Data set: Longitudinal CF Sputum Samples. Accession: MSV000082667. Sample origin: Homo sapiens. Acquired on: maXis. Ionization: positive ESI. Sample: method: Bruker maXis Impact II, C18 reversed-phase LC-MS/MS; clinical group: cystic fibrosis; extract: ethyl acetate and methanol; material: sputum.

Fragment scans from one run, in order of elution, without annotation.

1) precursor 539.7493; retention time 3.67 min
masses: [120.0774, 136.0747, 188.0699, 205.0992, 215.1392, 229.1517, 233.1631, 243.1317, 277.1526, 295.1635]
heights: [45, 61, 100, 55, 32, 37, 30, 81, 33, 92]

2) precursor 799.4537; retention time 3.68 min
masses: [187.1056, 215.1384, 288.1532, 300.1539, 314.2069, 399.2215, 500.2703, 512.3046, 613.3531, 614.3491]
heights: [51, 22, 28, 100, 29, 97, 50, 29, 73, 27]

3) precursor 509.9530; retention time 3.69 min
masses: [120.0782, 129.0998, 166.0839, 185.1660, 186.1239, 201.1215, 229.1150, 229.1509, 277.1190, 509.9549]
heights: [63, 100, 31, 40, 46, 94, 44, 55, 59, 49]

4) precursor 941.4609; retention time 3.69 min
masses: [211.1425, 293.1111, 298.1755, 374.2060, 503.2535, 531.2104, 574.3256, 741.3428, 742.3445, 941.4625]
heights: [17, 9, 11, 13, 26, 23, 10, 100, 42, 76]

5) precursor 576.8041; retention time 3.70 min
masses: [136.0720, 159.0877, 229.1206, 231.0587, 345.1051, 404.7557, 405.2538, 484.3202, 559.7711, 568.2955]
heights: [24, 26, 23, 59, 25, 38, 23, 100, 22, 30]

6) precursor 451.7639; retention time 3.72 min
masses: [86.0935, 120.0789, 132.1003, 173.1269, 201.1195, 202.0790, 229.1531, 230.0774, 351.6957, 417.2469]
heights: [57, 63, 44, 99, 45, 100, 73, 70, 44, 56]

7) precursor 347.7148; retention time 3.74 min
masses: [86.0942, 110.0695, 120.0790, 136.0736, 178.1327, 223.1539, 251.1488, 252.1523, 302.1596, 344.1688]
heights: [21, 91, 18, 16, 29, 100, 87, 18, 26, 32]

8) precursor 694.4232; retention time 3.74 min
masses: [187.1053, 223.1542, 242.1481, 251.1486, 342.2001, 361.1954, 379.2068, 492.2913, 563.3249, 694.4243]
heights: [24, 24, 16, 55, 22, 29, 45, 28, 24, 100]

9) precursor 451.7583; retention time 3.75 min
masses: [86.0965, 120.0777, 136.0743, 173.1270, 184.0710, 201.1216, 202.0816, 229.1526, 230.0773, 417.2424]
heights: [32, 42, 35, 90, 39, 34, 58, 44, 49, 100]

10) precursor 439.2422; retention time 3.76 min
masses: [86.0947, 120.0784, 130.0837, 147.1124, 173.1258, 201.1221, 202.1272, 215.1393, 260.1953, 390.1783]
heights: [11, 28, 11, 11, 12, 100, 18, 11, 16, 10]

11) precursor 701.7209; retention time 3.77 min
masses: [215.1399, 228.1322, 360.1448, 431.2442, 442.2645, 470.2513, 513.2703, 698.8715, 699.3901, 701.7188]
heights: [18, 15, 11, 11, 11, 11, 19, 9, 11, 100]

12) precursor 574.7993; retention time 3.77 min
masses: [86.0943, 120.0787, 166.0863, 217.1210, 279.1733, 363.6920, 406.2369, 420.2364, 502.7724, 503.2718]
heights: [20, 41, 40, 19, 24, 20, 45, 28, 100, 43]

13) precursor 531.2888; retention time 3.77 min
masses: [86.0944, 120.0784, 159.0922, 201.1257, 215.1366, 216.1435, 295.1689, 350.6895, 362.2054, 424.7223]
heights: [7, 21, 6, 9, 100, 9, 6, 6, 12, 7]

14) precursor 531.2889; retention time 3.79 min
masses: [120.0799, 215.1373, 216.1450, 300.1523, 313.1541, 350.6897, 362.2043, 399.2234, 401.7109, 424.2212]
heights: [14, 100, 8, 3, 3, 5, 13, 3, 3, 6]

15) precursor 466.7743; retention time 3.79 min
masses: [120.0807, 136.0742, 141.0997, 173.1246, 177.0997, 201.1223, 229.1146, 282.1795, 428.2840, 445.2491]
heights: [16, 13, 11, 12, 13, 100, 23, 14, 43, 17]

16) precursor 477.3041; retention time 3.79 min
masses: [120.0788, 199.1790, 200.1838, 215.1404, 227.1746, 229.1534, 284.1218, 331.2287, 397.2046, 468.2428]
heights: [22, 100, 11, 31, 52, 17, 37, 14, 32, 16]

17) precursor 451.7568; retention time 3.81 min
masses: [120.0789, 173.1268, 184.0708, 201.1233, 202.0817, 230.0758, 281.1115, 288.2010, 351.6968, 417.2433]
heights: [24, 100, 29, 29, 45, 86, 26, 28, 22, 65]

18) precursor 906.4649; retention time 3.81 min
masses: [493.2570, 564.2997, 573.2616, 677.3920, 764.8785, 793.3799, 902.4963, 903.5087, 904.5095, 906.4637]
heights: [3, 3, 3, 6, 3, 3, 9, 8, 7, 100]

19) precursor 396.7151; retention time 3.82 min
masses: [120.0787, 130.0638, 141.1034, 156.0992, 183.1131, 184.0925, 201.1210, 207.1128, 249.1220, 271.1810]
heights: [47, 17, 18, 36, 18, 17, 100, 17, 18, 18]

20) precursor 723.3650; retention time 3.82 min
masses: [185.1626, 213.1573, 229.1527, 232.1267, 243.1280, 361.1659, 489.2682, 720.3932, 721.3951, 723.3630]
heights: [54, 33, 17, 34, 15, 16, 33, 100, 39, 46]

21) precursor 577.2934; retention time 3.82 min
masses: [188.0678, 205.0957, 212.1020, 231.1706, 240.0949, 336.1373, 345.1036, 371.1379, 468.2853, 485.3050]
heights: [57, 73, 69, 100, 92, 58, 49, 52, 51, 90]

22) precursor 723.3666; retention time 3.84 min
masses: [166.0837, 185.1622, 213.1562, 688.9082, 689.1027, 689.3013, 689.5107, 720.3909, 721.3948, 723.3597]
heights: [35, 46, 65, 57, 47, 57, 61, 100, 50, 52]

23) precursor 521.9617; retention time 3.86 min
masses: [86.0948, 120.0783, 129.1007, 136.0732, 143.1160, 145.0585, 246.1813, 251.1023, 258.1431, 293.1143]
heights: [43, 38, 100, 82, 27, 24, 26, 32, 90, 37]

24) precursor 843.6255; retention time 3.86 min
masses: [267.1389, 469.1862, 501.1775, 572.2094, 608.2509, 643.2468, 643.3010, 698.3079, 841.3920, 843.6230]
heights: [2, 1, 2, 5, 2, 2, 1, 1, 2, 100]

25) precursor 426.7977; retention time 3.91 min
masses: [86.0956, 132.0993, 157.1314, 197.1270, 199.1784, 203.1374, 226.1532, 227.1720, 283.1752, 382.2424]
heights: [38, 38, 60, 57, 100, 62, 79, 32, 66, 28]

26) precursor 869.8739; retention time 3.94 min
masses: [279.1337, 427.2581, 843.6412, 844.1176, 844.3745, 865.8680, 866.4268, 867.4133, 867.5275, 869.8714]
heights: [39, 12, 11, 21, 11, 12, 11, 13, 21, 100]

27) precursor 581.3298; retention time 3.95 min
masses: [86.0938, 129.1015, 203.1366, 215.1378, 233.1480, 284.1258, 486.2519, 496.3553, 579.7574, 581.3229]
heights: [28, 22, 56, 24, 27, 37, 30, 83, 23, 100]

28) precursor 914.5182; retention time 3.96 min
masses: [428.2211, 671.3602, 781.4275, 785.4342, 843.8869, 869.6402, 870.6081, 872.6509, 912.4971, 914.5184]
heights: [8, 8, 9, 8, 13, 12, 10, 14, 22, 100]

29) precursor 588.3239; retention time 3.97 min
masses: [120.0784, 229.1523, 231.0961, 233.1639, 261.1574, 344.1796, 460.2474, 573.3358, 574.3380, 588.3223]
heights: [64, 14, 19, 100, 61, 22, 16, 40, 13, 23]

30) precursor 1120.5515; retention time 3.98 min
masses: [380.1428, 628.3281, 629.3303, 741.4064, 763.3248, 890.3990, 891.3815, 989.4540, 990.4561, 1120.5476]
heights: [5, 29, 7, 7, 3, 5, 4, 10, 6, 100]

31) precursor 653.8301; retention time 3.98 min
masses: [86.0939, 157.0931, 205.0979, 233.0926, 260.1965, 331.2301, 348.1265, 348.1952, 356.2143, 653.8300]
heights: [19, 33, 100, 64, 19, 23, 47, 24, 22, 63]

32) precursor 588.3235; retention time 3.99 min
masses: [120.0784, 231.0958, 233.1634, 234.1664, 261.1587, 344.1812, 390.2039, 460.2484, 573.3329, 588.3218]
heights: [47, 12, 100, 12, 57, 24, 12, 20, 41, 26]

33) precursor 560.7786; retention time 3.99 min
masses: [132.1003, 223.1073, 231.1671, 251.1011, 252.1069, 287.1335, 380.1444, 398.1666, 493.2296, 497.2335]
heights: [24, 89, 35, 54, 15, 25, 100, 57, 24, 21]

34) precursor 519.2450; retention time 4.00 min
masses: [86.0945, 120.0784, 132.0981, 185.0978, 195.0762, 213.0874, 215.1372, 241.0828, 243.1322, 279.1682]
heights: [17, 100, 12, 10, 11, 12, 17, 16, 13, 16]

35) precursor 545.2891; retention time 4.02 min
masses: [120.0778, 132.0791, 187.0851, 216.1100, 244.1061, 245.1065, 260.1976, 276.1331, 312.1526, 316.1293]
heights: [29, 34, 40, 65, 100, 20, 26, 41, 41, 21]

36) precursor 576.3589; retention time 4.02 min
masses: [120.0776, 159.0891, 188.0677, 201.1213, 229.1510, 259.0757, 301.1516, 318.1801, 445.1520, 576.3582]
heights: [14, 26, 10, 11, 10, 15, 13, 23, 11, 100]

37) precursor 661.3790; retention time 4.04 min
masses: [101.0692, 143.1166, 171.1111, 215.1373, 248.1401, 299.1698, 300.1729, 362.2065, 415.2524, 446.2359]
heights: [35, 23, 28, 89, 10, 100, 18, 21, 27, 22]

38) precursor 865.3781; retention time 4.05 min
masses: [860.6146, 860.8765, 861.1308, 861.3752, 861.6319, 861.8791, 862.0971, 862.4785, 863.4414, 865.3875]
heights: [24, 55, 100, 86, 70, 51, 12, 11, 10, 47]

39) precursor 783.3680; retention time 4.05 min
masses: [183.1465, 211.1420, 369.1411, 370.1390, 415.2349, 416.2438, 466.1923, 551.2784, 579.2706, 580.2876]
heights: [43, 54, 88, 23, 100, 14, 82, 17, 24, 25]

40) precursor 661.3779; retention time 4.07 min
masses: [101.0698, 167.0814, 171.1110, 185.0904, 215.1385, 299.1706, 300.1709, 362.2104, 415.2546, 446.2404]
heights: [23, 15, 27, 16, 59, 100, 20, 18, 38, 33]

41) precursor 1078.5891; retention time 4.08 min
masses: [325.1866, 453.2442, 524.2895, 641.3578, 642.3568, 649.3282, 762.4144, 763.4100, 961.5143, 962.4953]
heights: [24, 22, 18, 100, 34, 13, 41, 25, 14, 15]

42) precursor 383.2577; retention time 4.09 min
masses: [83.0464, 96.0782, 143.1029, 186.1492, 188.0658, 249.1316, 304.2090, 304.7179, 335.6576, 360.8213]
heights: [28, 17, 10, 17, 10, 11, 100, 50, 13, 12]

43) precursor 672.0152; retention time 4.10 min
masses: [215.1391, 229.1517, 242.1453, 263.1353, 264.1409, 323.1688, 669.1212, 669.3116, 669.3719, 670.3989]
heights: [21, 30, 31, 100, 23, 29, 24, 23, 34, 20]

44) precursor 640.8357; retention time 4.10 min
masses: [120.0860, 157.1330, 229.1537, 263.1384, 298.1820, 337.1045, 342.2029, 484.3145, 537.3188, 629.2706]
heights: [13, 14, 53, 100, 16, 19, 14, 15, 13, 15]

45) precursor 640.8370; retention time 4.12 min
masses: [132.0991, 159.0868, 166.0880, 215.1358, 229.1532, 263.1409, 279.1369, 300.1515, 323.1774, 592.7151]
heights: [21, 16, 15, 31, 32, 100, 16, 16, 15, 15]

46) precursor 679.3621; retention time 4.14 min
masses: [215.1394, 229.1554, 263.1371, 344.1786, 366.1507, 456.2296, 676.0817, 676.3854, 677.3787, 679.3637]
heights: [17, 12, 15, 10, 9, 8, 12, 16, 12, 100]

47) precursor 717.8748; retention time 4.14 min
masses: [200.1343, 228.1375, 263.1371, 264.1413, 283.1269, 359.1823, 390.1544, 585.2914, 622.8414, 624.2995]
heights: [16, 20, 100, 14, 9, 11, 10, 11, 10, 9]

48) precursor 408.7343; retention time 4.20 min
masses: [159.0934, 187.0862, 200.1404, 203.1396, 227.1540, 255.1478, 272.1763, 273.1739, 287.1776, 297.1520]
heights: [48, 26, 24, 34, 27, 34, 100, 30, 28, 34]

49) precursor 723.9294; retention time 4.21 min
masses: [229.1534, 316.1491, 401.2419, 425.7707, 429.2339, 430.2367, 509.8141, 510.3138, 510.8182, 723.9341]
heights: [97, 100, 17, 14, 75, 15, 65, 15, 16, 42]

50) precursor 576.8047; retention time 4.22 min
masses: [120.0798, 219.1472, 245.1302, 247.1428, 300.1541, 417.2460, 476.2148, 564.3123, 565.3129, 576.8046]
heights: [39, 100, 10, 37, 15, 14, 13, 43, 15, 32]

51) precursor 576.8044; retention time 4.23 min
masses: [120.0796, 219.1478, 220.1518, 247.1425, 300.1525, 362.2064, 417.2462, 564.3104, 565.3132, 576.8029]
heights: [56, 100, 20, 25, 19, 15, 11, 30, 12, 26]

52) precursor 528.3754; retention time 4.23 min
masses: [120.0786, 121.0844, 157.1341, 185.1279, 185.1610, 186.1293, 197.1265, 213.1595, 245.1851, 284.1937]
heights: [19, 9, 65, 100, 22, 20, 9, 27, 20, 33]

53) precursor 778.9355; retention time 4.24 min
masses: [185.1615, 213.1592, 229.1517, 342.2025, 441.2701, 489.2643, 496.3055, 553.2982, 588.3377, 778.9345]
heights: [25, 26, 34, 37, 74, 40, 26, 44, 34, 100]

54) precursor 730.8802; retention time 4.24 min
masses: [187.1418, 215.1376, 330.1686, 504.2806, 505.2873, 567.3129, 727.7325, 727.7720, 728.0609, 730.8834]
heights: [41, 55, 19, 100, 25, 22, 24, 22, 25, 31]

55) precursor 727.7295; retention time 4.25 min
masses: [187.1427, 188.1455, 215.1376, 330.1638, 377.1434, 429.2321, 444.2141, 490.2286, 591.2686, 727.7244]
heights: [100, 7, 39, 20, 7, 6, 7, 5, 5, 37]

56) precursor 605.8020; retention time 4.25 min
masses: [86.0938, 120.0793, 166.0850, 227.1003, 227.1735, 249.1245, 313.1556, 428.2837, 487.2168, 591.3456]
heights: [43, 100, 93, 32, 30, 35, 62, 84, 26, 41]

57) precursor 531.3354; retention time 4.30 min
masses: [120.0811, 159.0858, 187.1422, 199.1755, 215.1371, 227.1736, 270.1397, 272.1615, 497.3281, 499.3296]
heights: [15, 17, 100, 38, 33, 16, 25, 18, 15, 17]

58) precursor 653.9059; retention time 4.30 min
masses: [200.1374, 215.1375, 228.1344, 263.1363, 313.2202, 341.2169, 342.2014, 434.2682, 440.2874, 441.2855]
heights: [53, 20, 36, 20, 32, 100, 16, 38, 41, 19]

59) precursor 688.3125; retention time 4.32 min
masses: [104.0509, 159.0894, 240.0965, 290.1294, 301.1509, 318.1218, 318.1821, 371.1357, 529.2225, 557.2169]
heights: [24, 100, 50, 17, 32, 31, 35, 42, 22, 38]

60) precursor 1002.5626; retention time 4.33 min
masses: [517.3015, 687.3405, 782.4136, 783.4188, 800.4364, 801.4246, 816.4508, 913.5161, 914.5238, 1002.5593]
heights: [29, 18, 46, 21, 23, 19, 20, 26, 18, 100]

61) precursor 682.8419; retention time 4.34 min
masses: [101.0685, 166.0871, 215.1369, 227.0993, 263.1383, 387.1628, 388.1582, 405.1779, 408.2195, 518.2643]
heights: [14, 16, 19, 14, 77, 20, 14, 100, 13, 44]

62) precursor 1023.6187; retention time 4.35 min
masses: [127.0388, 136.0587, 229.1604, 366.1326, 538.3757, 720.3063, 749.4102, 816.4041, 992.4938, 1023.6187]
heights: [3, 3, 3, 4, 3, 3, 3, 3, 3, 100]

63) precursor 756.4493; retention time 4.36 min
masses: [169.1315, 197.1255, 229.1140, 298.1726, 425.2357, 492.3269, 510.3272, 556.3328, 557.3294, 756.4429]
heights: [15, 36, 22, 29, 33, 15, 18, 100, 28, 21]

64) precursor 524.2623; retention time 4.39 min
masses: [120.0776, 217.1341, 226.1136, 229.1495, 261.1641, 263.1364, 264.1395, 343.1582, 355.1555, 427.2166]
heights: [15, 8, 9, 12, 8, 100, 24, 10, 12, 10]

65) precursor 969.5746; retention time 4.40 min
masses: [423.2984, 501.1881, 547.2911, 548.2874, 660.9102, 744.4108, 756.3331, 966.5052, 967.4888, 969.5782]
heights: [13, 18, 49, 26, 12, 37, 18, 28, 29, 100]

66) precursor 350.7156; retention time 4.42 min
masses: [86.0953, 106.0632, 114.0354, 131.1128, 156.1020, 160.0407, 201.0650, 201.1211, 202.1224, 229.1172]
heights: [20, 29, 65, 14, 15, 66, 20, 100, 16, 53]

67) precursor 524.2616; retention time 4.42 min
masses: [86.0948, 120.0813, 201.1188, 233.1636, 263.1383, 264.1411, 267.1397, 312.1547, 355.1616, 513.2672]
heights: [12, 52, 10, 9, 100, 28, 20, 12, 11, 10]

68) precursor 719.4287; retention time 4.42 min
masses: [246.0912, 341.2195, 359.1722, 427.2347, 440.2795, 472.2571, 473.2606, 554.3040, 571.3278, 719.4268]
heights: [73, 32, 89, 20, 24, 94, 24, 20, 100, 34]

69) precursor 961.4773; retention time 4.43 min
masses: [244.1015, 276.1396, 391.1749, 408.1996, 443.2512, 444.2545, 519.2299, 571.3079, 830.3880, 961.4800]
heights: [25, 36, 28, 22, 100, 40, 30, 29, 23, 49]

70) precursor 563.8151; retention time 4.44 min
masses: [120.0757, 136.0768, 245.1813, 284.1650, 302.1646, 312.1574, 351.6928, 397.2413, 407.2229, 425.2332]
heights: [56, 97, 61, 58, 100, 65, 70, 74, 87, 65]

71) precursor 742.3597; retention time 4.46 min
masses: [205.0626, 215.1389, 261.1499, 300.1661, 483.2274, 583.3344, 722.7570, 723.3389, 739.0849, 742.3707]
heights: [30, 47, 29, 29, 35, 35, 47, 31, 30, 100]

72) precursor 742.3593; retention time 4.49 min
masses: [300.1784, 510.3639, 560.7641, 610.3419, 697.3237, 723.1717, 730.5140, 733.5729, 739.3403, 742.3585]
heights: [19, 19, 14, 17, 15, 19, 16, 15, 16, 100]

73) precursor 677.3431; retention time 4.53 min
masses: [120.0812, 129.1028, 174.0874, 202.0801, 331.1377, 349.1479, 448.2174, 564.3124, 643.4104, 677.3428]
heights: [35, 31, 36, 97, 46, 100, 60, 60, 30, 84]

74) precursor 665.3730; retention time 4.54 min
masses: [173.1272, 201.1247, 213.0814, 227.1761, 383.2169, 443.2469, 588.2862, 589.2980, 591.3449, 615.2903]
heights: [100, 34, 15, 17, 14, 47, 17, 29, 15, 28]

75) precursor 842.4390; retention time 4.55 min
masses: [276.1332, 277.1324, 576.3055, 616.2554, 689.3708, 703.3715, 759.9091, 840.6327, 840.7153, 842.4342]
heights: [44, 15, 18, 16, 18, 35, 20, 15, 20, 100]

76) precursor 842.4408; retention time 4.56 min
masses: [276.1330, 279.1682, 389.2154, 576.3054, 703.3569, 759.8997, 760.3981, 760.9073, 833.9333, 842.4413]
heights: [46, 9, 20, 9, 9, 36, 17, 15, 10, 100]

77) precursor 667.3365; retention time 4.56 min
masses: [173.1272, 174.1313, 201.1210, 288.1531, 428.2844, 429.2927, 443.2582, 588.7960, 591.3509, 665.3661]
heights: [100, 13, 49, 12, 37, 13, 12, 11, 35, 17]

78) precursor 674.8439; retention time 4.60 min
masses: [159.0898, 263.1392, 264.1400, 284.1595, 302.1705, 415.2023, 541.2617, 609.3427, 654.3448, 673.3241]
heights: [8, 100, 17, 7, 18, 5, 5, 5, 6, 5]

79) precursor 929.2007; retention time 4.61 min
masses: [469.2390, 699.4544, 713.8190, 728.1389, 738.1448, 742.8718, 923.7013, 927.2829, 927.6912, 929.2040]
heights: [19, 25, 20, 22, 19, 21, 25, 19, 100, 32]

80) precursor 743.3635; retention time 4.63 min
masses: [104.0531, 246.0883, 288.2068, 333.1212, 417.2451, 462.1815, 564.3101, 733.8496, 734.3565, 743.3619]
heights: [17, 40, 12, 22, 10, 14, 19, 10, 14, 100]

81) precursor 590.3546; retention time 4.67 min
masses: [201.1226, 212.0998, 228.1313, 229.1145, 325.1850, 341.2155, 342.2041, 441.2729, 442.2676, 509.2677]
heights: [35, 38, 60, 100, 50, 86, 80, 29, 99, 32]

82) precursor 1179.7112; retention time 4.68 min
masses: [298.1693, 442.2623, 444.2690, 738.4494, 739.4333, 740.4353, 1062.5942, 1142.3823, 1178.1050, 1179.7021]
heights: [8, 22, 9, 22, 65, 40, 9, 8, 9, 100]

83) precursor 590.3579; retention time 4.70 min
masses: [200.1384, 212.1007, 228.1340, 229.1175, 231.1704, 325.1845, 341.2178, 342.2038, 440.2819, 442.2662]
heights: [69, 59, 65, 32, 25, 30, 100, 48, 57, 70]

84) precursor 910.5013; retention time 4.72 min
masses: [169.1313, 229.1570, 373.1495, 425.2791, 486.2324, 487.2341, 583.2843, 654.3544, 655.3562, 682.3625]
heights: [31, 38, 33, 55, 100, 27, 24, 32, 25, 59]

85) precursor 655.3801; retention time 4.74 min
masses: [212.1013, 242.1491, 246.0900, 359.1763, 442.2636, 443.2748, 472.2563, 554.2990, 571.3219, 572.3300]
heights: [40, 29, 54, 74, 100, 30, 53, 27, 66, 45]

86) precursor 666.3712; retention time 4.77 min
masses: [227.1707, 246.0919, 345.1587, 359.1743, 440.2902, 442.2658, 472.2602, 571.3264, 572.3322, 666.3679]
heights: [18, 69, 19, 100, 22, 33, 44, 53, 22, 95]

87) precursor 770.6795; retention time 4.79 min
masses: [120.0793, 267.1313, 342.2023, 477.2722, 600.3314, 609.3260, 609.8323, 637.8647, 683.3813, 687.4055]
heights: [43, 24, 22, 53, 28, 77, 100, 24, 32, 23]

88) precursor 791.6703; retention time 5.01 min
masses: [114.0641, 590.6326, 603.5303, 604.5469, 605.5427, 606.5616, 709.0223, 741.1450, 761.6453, 763.3490]
heights: [11, 11, 29, 13, 100, 15, 11, 11, 11, 10]

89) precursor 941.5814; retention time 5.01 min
masses: [237.1264, 339.2024, 736.3784, 814.4736, 855.6195, 856.0598, 878.5982, 920.6866, 938.4868, 941.5809]
heights: [22, 23, 26, 21, 26, 21, 21, 32, 24, 100]

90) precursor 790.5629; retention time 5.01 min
masses: [152.0746, 184.0688, 500.2282, 603.5230, 604.5306, 605.5529, 606.5460, 607.5522, 748.7913, 787.6136]
heights: [8, 10, 8, 13, 8, 100, 26, 11, 11, 10]

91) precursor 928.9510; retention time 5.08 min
masses: [212.0708, 260.1062, 373.1902, 673.8338, 907.4559, 925.4813, 925.9002, 926.1432, 926.4887, 928.9582]
heights: [10, 14, 21, 10, 19, 14, 11, 14, 16, 100]

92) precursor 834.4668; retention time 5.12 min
masses: [101.0682, 390.1841, 450.2339, 519.2170, 563.3245, 564.3201, 662.4038, 747.4161, 775.4661, 834.4647]
heights: [17, 25, 61, 18, 37, 18, 24, 17, 19, 100]

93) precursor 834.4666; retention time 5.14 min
masses: [322.1394, 450.2377, 563.3210, 564.3260, 662.3909, 746.9124, 775.4727, 776.4754, 777.4674, 834.4653]
heights: [17, 44, 28, 11, 18, 15, 12, 18, 9, 100]

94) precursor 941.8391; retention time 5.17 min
masses: [175.1004, 450.2332, 563.3220, 565.3194, 662.3977, 765.0201, 765.3626, 775.4849, 888.6997, 938.8845]
heights: [33, 100, 70, 47, 55, 34, 35, 41, 37, 35]

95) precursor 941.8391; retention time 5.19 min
masses: [254.1546, 371.2322, 450.2413, 563.3222, 645.5645, 776.4828, 816.9237, 817.1280, 901.4879, 926.8195]
heights: [53, 100, 79, 44, 45, 46, 51, 55, 51, 48]

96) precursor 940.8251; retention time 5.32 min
masses: [204.0992, 670.4821, 719.8921, 780.7578, 792.6561, 803.3796, 807.1826, 835.7684, 865.3561, 880.0465]
heights: [65, 67, 66, 66, 76, 62, 69, 81, 69, 100]

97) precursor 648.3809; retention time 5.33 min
masses: [132.1046, 217.1359, 229.1551, 287.1678, 315.1688, 411.1045, 485.2749, 570.3563, 645.1526, 646.1605]
heights: [13, 23, 100, 15, 16, 15, 13, 16, 85, 56]

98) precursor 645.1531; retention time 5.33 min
masses: [197.0432, 228.1334, 229.1533, 357.1810, 411.0974, 412.0977, 429.1154, 431.1064, 469.1164, 645.1539]
heights: [17, 13, 48, 14, 37, 16, 22, 14, 59, 100]

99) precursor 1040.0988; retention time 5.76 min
masses: [229.1512, 230.1554, 231.1655, 299.1740, 783.4257, 896.5215, 925.5229, 1013.9978, 1038.2216, 1040.0958]
heights: [100, 15, 15, 11, 16, 11, 16, 11, 13, 29]

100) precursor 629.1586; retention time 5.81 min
masses: [197.0379, 431.1291, 435.1159, 453.1245, 454.1303, 455.1290, 531.1411, 611.1478, 612.1537, 629.1546]
heights: [4, 6, 20, 100, 42, 6, 5, 6, 7, 44]

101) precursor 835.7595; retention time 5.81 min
masses: [129.0998, 203.1022, 331.1992, 456.7776, 541.3120, 653.5472, 698.9428, 799.4553, 832.2562, 835.7534]
heights: [15, 100, 21, 30, 13, 16, 14, 15, 15, 14]

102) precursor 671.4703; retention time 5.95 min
masses: [84.0810, 129.1023, 186.1223, 187.1265, 203.1036, 453.3424, 548.4098, 566.4278, 567.4324, 671.4731]
heights: [14, 63, 100, 16, 21, 12, 13, 53, 20, 65]

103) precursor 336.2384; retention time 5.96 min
masses: [86.0920, 109.0990, 129.1013, 137.1362, 186.1192, 191.0988, 236.9424, 246.1340, 247.2024, 281.2296]
heights: [8, 13, 100, 10, 22, 10, 7, 10, 8, 10]

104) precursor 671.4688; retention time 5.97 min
masses: [129.1005, 186.1238, 453.3440, 538.4286, 548.4229, 566.4224, 567.4299, 568.4402, 653.4656, 671.4695]
heights: [58, 100, 17, 19, 14, 44, 21, 9, 11, 67]

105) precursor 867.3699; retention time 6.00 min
masses: [453.1650, 454.1688, 455.1625, 467.0422, 543.2732, 603.5447, 604.5396, 605.5535, 708.4058, 739.3474]
heights: [100, 35, 17, 4, 4, 5, 7, 14, 4, 4]

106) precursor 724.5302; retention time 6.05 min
masses: [129.1012, 184.0730, 203.1759, 313.1629, 337.2677, 361.2714, 437.1917, 438.1924, 439.2034, 705.2103]
heights: [12, 46, 12, 9, 18, 24, 100, 11, 13, 10]

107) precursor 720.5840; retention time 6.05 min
masses: [124.9958, 136.0711, 184.0711, 185.0751, 308.2989, 356.2200, 361.2719, 372.0998, 437.1917, 438.1913]
heights: [9, 16, 100, 15, 11, 8, 13, 11, 41, 22]

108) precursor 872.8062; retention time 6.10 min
masses: [215.1367, 306.1451, 343.1995, 437.1940, 453.1633, 454.1679, 455.1673, 456.1759, 833.4451, 872.8095]
heights: [72, 31, 82, 38, 56, 65, 100, 33, 41, 66]

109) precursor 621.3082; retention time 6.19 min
masses: [117.0702, 133.0983, 149.1287, 269.2263, 277.1578, 337.1649, 361.2729, 362.2767, 363.2715, 542.5928]
heights: [8, 9, 7, 15, 11, 7, 100, 19, 7, 9]

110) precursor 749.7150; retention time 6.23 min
masses: [136.0773, 184.0737, 249.1580, 250.1622, 277.1531, 361.2704, 419.2214, 605.5510, 606.5496, 746.6033]
heights: [32, 100, 87, 21, 43, 71, 26, 61, 26, 44]

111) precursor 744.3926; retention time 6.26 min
masses: [184.0710, 249.1573, 259.1035, 277.1483, 364.2194, 605.5484, 606.5603, 625.3514, 659.8400, 742.5607]
heights: [99, 12, 17, 14, 11, 100, 18, 14, 12, 21]

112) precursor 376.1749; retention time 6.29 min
masses: [93.0678, 105.0302, 124.0767, 149.0590, 150.0631, 172.0396, 244.0802, 291.0662, 294.1733, 331.1547]
heights: [7, 79, 10, 100, 23, 7, 9, 10, 10, 8]

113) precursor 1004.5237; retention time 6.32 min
masses: [136.0762, 283.1274, 295.1114, 343.2002, 396.1559, 414.1676, 513.2336, 866.7914, 964.8360, 1004.5162]
heights: [20, 100, 19, 26, 22, 90, 25, 26, 21, 27]

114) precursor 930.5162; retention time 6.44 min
masses: [198.0564, 212.1076, 358.1704, 359.1736, 471.2620, 502.2979, 566.3099, 584.3447, 605.5443, 801.9498]
heights: [10, 15, 100, 16, 8, 8, 7, 7, 8, 6]

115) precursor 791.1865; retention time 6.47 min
masses: [184.0719, 339.2889, 352.2870, 354.2969, 358.1698, 603.5340, 604.5421, 605.5490, 606.5524, 607.5604]
heights: [5, 2, 3, 2, 2, 9, 6, 100, 48, 12]

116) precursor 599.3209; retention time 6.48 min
masses: [95.0844, 135.1179, 151.0371, 169.0517, 190.9655, 265.2490, 339.2874, 340.2886, 342.3089, 589.6788]
heights: [8, 14, 7, 6, 6, 15, 100, 9, 8, 11]

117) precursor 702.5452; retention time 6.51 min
masses: [184.0728, 261.2669, 313.3570, 339.2890, 340.2902, 364.2536, 365.2630, 464.3173, 479.1889, 561.5163]
heights: [100, 9, 11, 88, 15, 17, 14, 9, 9, 17]

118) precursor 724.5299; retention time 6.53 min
masses: [184.0716, 186.0783, 294.3131, 313.3578, 337.2761, 339.2908, 361.2756, 364.2614, 392.2946, 724.5349]
heights: [100, 14, 8, 10, 30, 10, 26, 23, 14, 11]
